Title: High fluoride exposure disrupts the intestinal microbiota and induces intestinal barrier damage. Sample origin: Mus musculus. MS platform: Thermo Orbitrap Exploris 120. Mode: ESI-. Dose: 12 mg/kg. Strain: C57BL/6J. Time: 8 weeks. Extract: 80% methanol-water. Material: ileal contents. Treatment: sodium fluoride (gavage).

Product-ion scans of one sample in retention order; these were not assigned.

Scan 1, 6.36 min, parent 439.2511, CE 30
Product m/z:
80.9653, 84.9388, 99.9261, 100.9338, 116.9283, 152.9955, 181.8193, 303.2333, 375.1593, 377.2512, 383.2949, 395.2598, 421.2408, 439.2502
norm. int.:
1, 5, 2, 7, 26, 1, 1, 1, 2, 5, 5, 10, 2, 100

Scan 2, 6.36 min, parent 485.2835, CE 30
Product m/z:
53.9212, 100.9334, 116.9282, 449.2739, 485.2813
norm. int.:
4, 32, 30, 1, 100

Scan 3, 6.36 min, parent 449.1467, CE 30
Product m/z:
74.0248, 87.0452, 102.9337, 164.0712, 191.0124, 191.0365, 210.0193, 219.0684, 231.0686, 311.1310, 313.1469, 361.3095, 379.3211, 381.3383
norm. int.:
40, 62, 59, 53, 36, 61, 50, 40, 45, 37, 62, 54, 100, 55

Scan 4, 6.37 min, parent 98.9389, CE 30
Product m/z:
97.9310, 98.9389
norm. int.:
1, 100

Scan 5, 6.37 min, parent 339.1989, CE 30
Product m/z:
146.9383, 163.1123, 339.1983
norm. int.:
1, 1, 100

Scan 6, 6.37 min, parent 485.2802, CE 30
Product m/z:
53.9212, 100.9334, 116.9283, 449.2651, 449.3345, 450.2763, 485.2812
norm. int.:
4, 32, 32, 1, 1, 1, 100

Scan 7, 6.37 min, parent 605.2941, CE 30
Product m/z:
116.9282, 160.8420, 350.2351, 351.2340, 352.2343, 393.1939, 393.2592, 394.1955, 465.2980, 531.3720, 551.3062, 551.4134, 552.3073, 587.4263
norm. int.:
23, 8, 3, 3, 8, 87, 4, 6, 5, 3, 100, 5, 10, 4

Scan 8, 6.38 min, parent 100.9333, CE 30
Product m/z:
99.9256, 100.9333
norm. int.:
1, 100

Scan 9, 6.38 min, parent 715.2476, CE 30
Product m/z:
100.9335, 152.9953, 255.2323, 256.2354, 279.2326, 280.2358, 379.1564, 443.3911, 525.4670, 597.4883, 615.4954, 668.6215, 679.5672, 697.5758
norm. int.:
10, 15, 100, 19, 43, 9, 10, 10, 15, 14, 14, 14, 17, 27

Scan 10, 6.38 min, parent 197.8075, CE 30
Product m/z:
160.8417, 162.8387, 197.8074
norm. int.:
23, 63, 100

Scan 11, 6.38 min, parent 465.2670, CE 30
Product m/z:
96.9599, 100.9335, 116.9283, 421.2774
norm. int.:
100, 6, 19, 7

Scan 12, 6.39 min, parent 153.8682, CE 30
Product m/z:
153.8683
norm. int.:
100

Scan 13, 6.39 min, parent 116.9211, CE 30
Product m/z:
99.9255
norm. int.:
100

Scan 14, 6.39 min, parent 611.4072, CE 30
Product m/z:
75.0752, 100.9335, 116.9285, 200.8581, 297.2415, 313.2379, 465.3029, 476.2755, 531.2508, 564.5351, 609.0193
norm. int.:
16, 40, 26, 37, 100, 86, 42, 42, 16, 49, 14

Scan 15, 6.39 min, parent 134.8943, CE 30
Product m/z:
134.8661, 134.8943, 134.9217
norm. int.:
2, 100, 1

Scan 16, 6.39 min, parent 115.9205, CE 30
Product m/z:
99.9256, 115.9204
norm. int.:
4, 100

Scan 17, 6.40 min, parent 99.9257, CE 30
Product m/z:
83.9309, 99.9256
norm. int.:
3, 100

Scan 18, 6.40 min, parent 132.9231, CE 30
Product m/z:
100.9333, 115.9203, 116.9201, 132.9227
norm. int.:
22, 100, 3, 44

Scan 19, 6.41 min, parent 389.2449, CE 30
Product m/z:
359.2929, 371.2953
norm. int.:
89, 100

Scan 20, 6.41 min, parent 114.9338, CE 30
Product m/z:
97.9307, 99.9256, 114.9338
norm. int.:
1, 4, 100

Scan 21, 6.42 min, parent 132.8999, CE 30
Product m/z:
100.9333, 115.9204, 116.9203, 132.8999
norm. int.:
22, 100, 3, 70

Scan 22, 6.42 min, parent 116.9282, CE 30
Product m/z:
99.9256, 116.9282
norm. int.:
2, 100

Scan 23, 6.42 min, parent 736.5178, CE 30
Product m/z:
100.9335, 116.9287, 277.2151, 279.2315, 700.2960, 701.2978, 736.5169
norm. int.:
1, 1, 1, 1, 4, 1, 100

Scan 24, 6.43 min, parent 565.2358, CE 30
Product m/z:
100.9335, 116.9283, 156.9229, 180.8899, 241.9906, 367.3569, 374.1787, 390.1699, 402.1729, 419.3055, 503.2357, 529.2120, 547.2231, 565.2319
norm. int.:
97, 48, 43, 100, 21, 15, 14, 36, 22, 17, 31, 16, 14, 32

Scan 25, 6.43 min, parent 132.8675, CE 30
Product m/z:
100.9334, 115.9204, 116.9198, 132.8676
norm. int.:
23, 100, 1, 20

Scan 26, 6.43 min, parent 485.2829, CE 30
Product m/z:
53.9212, 100.9334, 116.9282, 160.8419, 485.2814
norm. int.:
4, 22, 21, 2, 100

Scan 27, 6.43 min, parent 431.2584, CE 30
Product m/z:
102.8887, 109.8907, 149.0968, 164.0698, 269.1539, 281.1558, 311.2021, 323.2007, 339.8132, 339.8649, 431.2578
norm. int.:
1, 1, 1, 2, 5, 1, 5, 2, 1, 1, 100

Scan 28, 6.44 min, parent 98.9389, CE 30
Product m/z:
97.9311, 98.9389
norm. int.:
1, 100

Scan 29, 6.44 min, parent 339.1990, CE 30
Product m/z:
225.1979, 339.1986
norm. int.:
1, 100

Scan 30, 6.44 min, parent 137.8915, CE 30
Product m/z:
93.0346, 99.9256, 137.8914
norm. int.:
1, 1, 100

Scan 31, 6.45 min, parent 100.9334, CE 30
Product m/z:
99.9257, 100.9333
norm. int.:
1, 100

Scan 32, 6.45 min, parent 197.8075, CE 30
Product m/z:
160.8418, 162.8387, 197.8075
norm. int.:
24, 62, 100

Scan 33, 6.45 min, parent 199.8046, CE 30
Product m/z:
99.9256, 160.0179, 162.8387, 164.8357, 199.8044
norm. int.:
4, 1, 44, 41, 100

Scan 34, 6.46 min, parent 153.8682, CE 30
Product m/z:
153.8683
norm. int.:
100

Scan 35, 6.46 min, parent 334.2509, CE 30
Product m/z:
93.4918, 108.2083
norm. int.:
100, 81

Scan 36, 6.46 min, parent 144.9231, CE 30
Product m/z:
100.9334, 101.9334, 144.9231
norm. int.:
100, 2, 2

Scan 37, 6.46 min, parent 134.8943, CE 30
Product m/z:
134.8677, 134.8943, 134.9153, 134.9216
norm. int.:
2, 100, 1, 1

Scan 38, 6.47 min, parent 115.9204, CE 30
Product m/z:
99.9256, 115.9204
norm. int.:
3, 100

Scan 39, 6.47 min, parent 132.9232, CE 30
Product m/z:
100.9334, 115.9204, 116.9203, 132.9230
norm. int.:
23, 100, 3, 41

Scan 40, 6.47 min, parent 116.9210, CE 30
Product m/z:
99.9255
norm. int.:
100

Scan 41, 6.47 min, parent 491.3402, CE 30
Product m/z:
433.2615, 434.2642, 456.1314
norm. int.:
100, 6, 2

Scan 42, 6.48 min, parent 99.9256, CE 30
Product m/z:
40.9982, 83.9309, 99.9256
norm. int.:
1, 3, 100

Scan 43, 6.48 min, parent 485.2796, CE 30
Product m/z:
53.9212, 100.9334, 116.9282, 166.8802, 327.1632, 349.1094, 485.2816
norm. int.:
4, 19, 19, 1, 1, 1, 100

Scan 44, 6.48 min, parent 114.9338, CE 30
Product m/z:
97.9311, 99.9257, 114.9338
norm. int.:
2, 6, 100

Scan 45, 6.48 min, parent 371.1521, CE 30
Product m/z:
100.9334, 101.9335, 327.1624
norm. int.:
100, 2, 3

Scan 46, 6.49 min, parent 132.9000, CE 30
Product m/z:
100.9334, 115.9204, 116.9203, 132.9000
norm. int.:
22, 100, 3, 51

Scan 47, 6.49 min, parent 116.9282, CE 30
Product m/z:
99.9256, 116.9283
norm. int.:
2, 100

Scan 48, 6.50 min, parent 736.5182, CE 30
Product m/z:
100.9335, 116.9285, 277.2143, 279.2323, 687.5468, 700.2995, 736.5170
norm. int.:
1, 1, 1, 1, 1, 1, 100

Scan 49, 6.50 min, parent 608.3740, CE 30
Product m/z:
99.9255, 310.1604, 311.2237, 313.2373, 329.2324, 336.1394, 338.1543, 354.1475, 356.1648, 357.1672, 562.5187
norm. int.:
3, 4, 1, 1, 1, 3, 21, 2, 100, 6, 1

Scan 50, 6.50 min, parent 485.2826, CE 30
Product m/z:
53.9212, 80.9656, 100.9334, 102.9318, 116.9283, 320.7227, 327.1599, 485.2810
norm. int.:
4, 1, 17, 1, 16, 1, 1, 100

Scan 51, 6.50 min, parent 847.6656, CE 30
Product m/z:
89.0238, 100.9333, 101.0241, 113.0244, 116.9284, 119.0347, 144.9226, 225.2229, 271.2272, 272.2299, 394.3705
norm. int.:
2, 5, 2, 1, 2, 2, 2, 4, 100, 3, 1

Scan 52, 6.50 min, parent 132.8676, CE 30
Product m/z:
100.9334, 115.9204, 116.9199, 132.8677
norm. int.:
23, 100, 2, 17

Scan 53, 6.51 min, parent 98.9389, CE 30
Product m/z:
97.9311, 98.9389
norm. int.:
1, 100

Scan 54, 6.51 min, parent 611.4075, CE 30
Product m/z:
100.9336, 114.1108, 116.9286, 184.0856, 200.8586, 271.2276, 313.2366, 338.2682, 357.1703, 358.1679, 359.1701, 465.2984, 476.2750, 564.5297
norm. int.:
58, 31, 70, 35, 56, 79, 92, 84, 35, 100, 43, 66, 60, 69

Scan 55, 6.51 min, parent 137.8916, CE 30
Product m/z:
136.8916, 137.0240, 137.8915, 138.0184
norm. int.:
4, 1, 100, 1

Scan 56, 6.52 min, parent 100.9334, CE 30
Product m/z:
99.9256, 100.9333
norm. int.:
1, 100

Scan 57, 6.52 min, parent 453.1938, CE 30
Product m/z:
87.0449, 99.9258, 100.9334, 116.9285, 154.9441, 172.9539, 183.8561, 236.1082, 336.1371, 365.3410, 383.3525, 407.2789, 407.3484, 435.2611
norm. int.:
8, 2, 100, 6, 5, 8, 6, 2, 2, 9, 13, 70, 3, 5

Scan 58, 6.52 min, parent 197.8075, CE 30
Product m/z:
160.8418, 162.8387, 197.8075
norm. int.:
23, 62, 100

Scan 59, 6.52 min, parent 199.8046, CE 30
Product m/z:
99.9257, 162.8387, 164.8358, 199.8045
norm. int.:
4, 43, 41, 100

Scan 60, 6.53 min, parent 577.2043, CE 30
Product m/z:
78.9589, 100.9336, 116.9287, 164.9047, 172.9539, 236.9256, 402.2406, 403.2430, 467.1507, 468.1557, 469.1629, 485.1631, 486.1646, 541.1807
norm. int.:
74, 64, 52, 48, 31, 52, 47, 45, 34, 60, 75, 38, 100, 66

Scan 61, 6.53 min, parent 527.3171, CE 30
Product m/z:
80.9652, 100.9335, 116.9289, 134.9622, 152.8520, 160.8417, 162.8392, 433.2618, 527.3183
norm. int.:
9, 14, 8, 8, 6, 26, 11, 100, 31

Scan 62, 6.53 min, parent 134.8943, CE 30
Product m/z:
134.8676, 134.8943, 134.9154, 134.9213
norm. int.:
2, 100, 1, 1

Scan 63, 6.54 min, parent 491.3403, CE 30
Product m/z:
96.9598, 152.9960, 433.2612, 434.2643, 435.2616, 436.2628, 456.1310, 458.1273
norm. int.:
1, 1, 2, 21, 100, 4, 1, 2

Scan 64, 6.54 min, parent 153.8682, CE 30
Product m/z:
127.0971, 153.8683
norm. int.:
1, 100

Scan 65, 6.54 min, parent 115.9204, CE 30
Product m/z:
99.9256, 115.9204
norm. int.:
3, 100

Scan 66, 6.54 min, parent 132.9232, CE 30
Product m/z:
100.9334, 115.9204, 116.9204, 132.9230
norm. int.:
23, 100, 3, 40

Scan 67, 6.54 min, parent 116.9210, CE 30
Product m/z:
99.9256
norm. int.:
100

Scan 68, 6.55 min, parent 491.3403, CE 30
Product m/z:
96.9597, 164.8355, 433.2627, 434.2640, 435.2615, 436.2625, 458.1281
norm. int.:
2, 1, 2, 21, 100, 4, 2

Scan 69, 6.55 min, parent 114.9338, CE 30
Product m/z:
97.9310, 99.9256, 114.9338
norm. int.:
2, 7, 100

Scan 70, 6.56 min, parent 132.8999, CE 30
Product m/z:
100.9334, 115.9204, 116.9204, 132.9001
norm. int.:
24, 100, 3, 38

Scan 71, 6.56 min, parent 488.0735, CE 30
Product m/z:
125.8730, 160.8417, 453.1049, 488.0733
norm. int.:
3, 100, 7, 58

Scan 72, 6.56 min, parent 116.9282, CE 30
Product m/z:
99.9256, 116.9283
norm. int.:
1, 100

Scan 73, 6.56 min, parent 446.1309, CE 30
Product m/z:
83.9308, 99.9259, 103.9123, 116.0718, 118.8995, 119.9075, 135.9025, 136.8189, 141.9365, 161.9175, 181.9683, 378.3010, 410.1552, 446.1302
norm. int.:
2, 2, 6, 1, 100, 20, 3, 1, 2, 3, 1, 8, 4, 3

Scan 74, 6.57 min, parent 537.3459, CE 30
Product m/z:
61.9884, 100.9336, 116.9273, 140.0115, 144.9233, 158.8468, 172.9540, 208.8237, 339.3251, 340.3287, 433.2618, 434.2644
norm. int.:
2, 6, 3, 4, 2, 3, 4, 3, 5, 7, 100, 6

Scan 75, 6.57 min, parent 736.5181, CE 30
Product m/z:
116.9285, 277.2162, 279.2326, 407.2784, 408.2806, 687.5452, 700.2910, 736.5157
norm. int.:
1, 1, 1, 1, 1, 1, 1, 100

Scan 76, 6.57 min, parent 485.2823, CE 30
Product m/z:
53.9212, 100.9333, 116.9283, 158.8465, 182.0585, 219.0660, 421.2317, 453.2623, 470.2641, 485.2816
norm. int.:
4, 11, 10, 2, 1, 1, 1, 2, 3, 100

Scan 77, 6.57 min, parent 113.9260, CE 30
Product m/z:
44.9981, 46.0015, 77.0904, 97.9312, 113.9260
norm. int.:
2, 1, 1, 3, 100

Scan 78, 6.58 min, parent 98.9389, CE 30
Product m/z:
97.9310, 98.9067, 98.9389
norm. int.:
1, 1, 100

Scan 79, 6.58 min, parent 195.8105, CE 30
Product m/z:
128.0100, 158.8466, 160.8418, 195.8105
norm. int.:
9, 2, 83, 100

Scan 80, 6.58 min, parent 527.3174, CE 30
Product m/z:
80.9650, 100.9339, 160.8420, 162.8386, 301.2171, 383.9749, 415.6553, 431.8325, 433.2628, 434.2608, 435.2639
norm. int.:
84, 13, 20, 39, 13, 8, 9, 10, 100, 22, 60

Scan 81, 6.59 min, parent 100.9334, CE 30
Product m/z:
99.9256, 100.9334
norm. int.:
1, 100

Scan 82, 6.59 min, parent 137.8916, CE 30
Product m/z:
93.0342, 137.8914
norm. int.:
1, 100

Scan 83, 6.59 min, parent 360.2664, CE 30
Product m/z:
52.5126, 56.1915, 57.1066, 66.1476, 109.1427, 227.2936, 227.3205, 317.8734
norm. int.:
52, 58, 54, 48, 52, 100, 95, 56

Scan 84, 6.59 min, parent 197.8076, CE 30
Product m/z:
160.8418, 162.8388, 197.8075
norm. int.:
25, 65, 100

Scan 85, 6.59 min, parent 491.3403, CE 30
Product m/z:
433.2614, 434.2640, 435.2615, 436.2628
norm. int.:
2, 22, 100, 3

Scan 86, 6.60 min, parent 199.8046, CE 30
Product m/z:
79.9571, 99.9255, 160.0181, 162.8387, 164.8357, 199.8045
norm. int.:
1, 4, 1, 47, 43, 100

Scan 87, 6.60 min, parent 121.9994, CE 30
Product m/z:
41.9984, 79.0366, 121.9993
norm. int.:
100, 6, 58

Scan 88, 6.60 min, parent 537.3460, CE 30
Product m/z:
80.9652, 129.1284, 213.0954, 217.0889, 234.8138, 255.2336, 281.0515, 351.2517, 433.2604, 434.2661, 435.2622
norm. int.:
19, 11, 29, 13, 7, 11, 24, 27, 10, 17, 100

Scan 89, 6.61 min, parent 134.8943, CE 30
Product m/z:
134.8676, 134.8943, 134.9154, 134.9213
norm. int.:
3, 100, 1, 1

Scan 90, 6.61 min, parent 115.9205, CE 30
Product m/z:
99.9257, 115.9204
norm. int.:
3, 100

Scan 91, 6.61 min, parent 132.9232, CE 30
Product m/z:
100.9334, 115.9204, 116.9204, 132.9230
norm. int.:
22, 100, 3, 39
